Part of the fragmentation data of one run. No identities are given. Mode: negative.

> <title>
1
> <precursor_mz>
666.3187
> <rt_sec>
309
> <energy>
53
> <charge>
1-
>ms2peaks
79.9578;1.000 80.9658;0.136 91.9922;0.109 106.9821;0.100 514.2833;0.094 515.2876;0.503
$$$$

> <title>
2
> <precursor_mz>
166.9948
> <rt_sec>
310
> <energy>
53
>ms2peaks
53.5099;0.288 63.8924;0.277 65.7526;0.303 68.9959;1.000 109.4898;0.318
$$$$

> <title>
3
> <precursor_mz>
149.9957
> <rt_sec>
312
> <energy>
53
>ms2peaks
52.3770;0.187 53.0955;0.186 54.9731;0.222 56.6130;0.209 59.4969;0.203 78.3426;0.241 106.0062;0.516 119.4324;0.223
149.9958;1.000
$$$$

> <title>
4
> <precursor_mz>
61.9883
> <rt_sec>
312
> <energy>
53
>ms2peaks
61.9883;1.000
$$$$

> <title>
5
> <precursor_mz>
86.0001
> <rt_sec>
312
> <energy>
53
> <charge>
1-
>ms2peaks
50.6547;0.050 53.9108;0.053 54.3771;0.059 55.7927;0.060 64.3923;0.067 67.7436;0.065 86.0003;1.000
$$$$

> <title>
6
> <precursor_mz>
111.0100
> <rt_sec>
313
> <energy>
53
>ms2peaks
54.0135;0.140 74.8938;0.130 80.0463;0.115 91.9906;1.000
$$$$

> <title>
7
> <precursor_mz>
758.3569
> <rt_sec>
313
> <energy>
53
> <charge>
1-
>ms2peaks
79.9578;1.000 80.9658;0.094 106.9824;0.061 514.2856;0.223 515.2889;0.438
$$$$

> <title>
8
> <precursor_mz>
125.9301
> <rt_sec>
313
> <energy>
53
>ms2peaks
57.4563;0.383 58.5438;0.342 62.2200;0.373 78.3488;0.362 83.6154;0.381 87.9702;0.387 98.0627;0.373 117.6013;0.418
125.9306;1.000
$$$$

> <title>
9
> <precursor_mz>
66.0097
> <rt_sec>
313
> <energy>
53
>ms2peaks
66.0099;1.000
$$$$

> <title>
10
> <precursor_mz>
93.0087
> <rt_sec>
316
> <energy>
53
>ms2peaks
56.0462;0.230 64.0067;0.537 65.0145;0.793 69.0837;0.270 93.0104;1.000
$$$$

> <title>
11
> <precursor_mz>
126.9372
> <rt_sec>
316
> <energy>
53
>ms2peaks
66.5510;0.088 68.1211;0.102 81.9401;0.100 82.9467;1.000 84.5685;0.112 93.4182;0.116 97.1080;0.127
$$$$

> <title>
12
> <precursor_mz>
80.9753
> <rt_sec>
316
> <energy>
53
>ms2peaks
54.9743;1.000
$$$$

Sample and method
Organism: Mus musculus
Instrument: Thermo Q Exactive Orbitrap
Sample: material: duodenum intestinal content; treatment: vehicle (saline); time: 4 h after injection; sample source: Intestinal content; treatment group: Vehicle
Dataset: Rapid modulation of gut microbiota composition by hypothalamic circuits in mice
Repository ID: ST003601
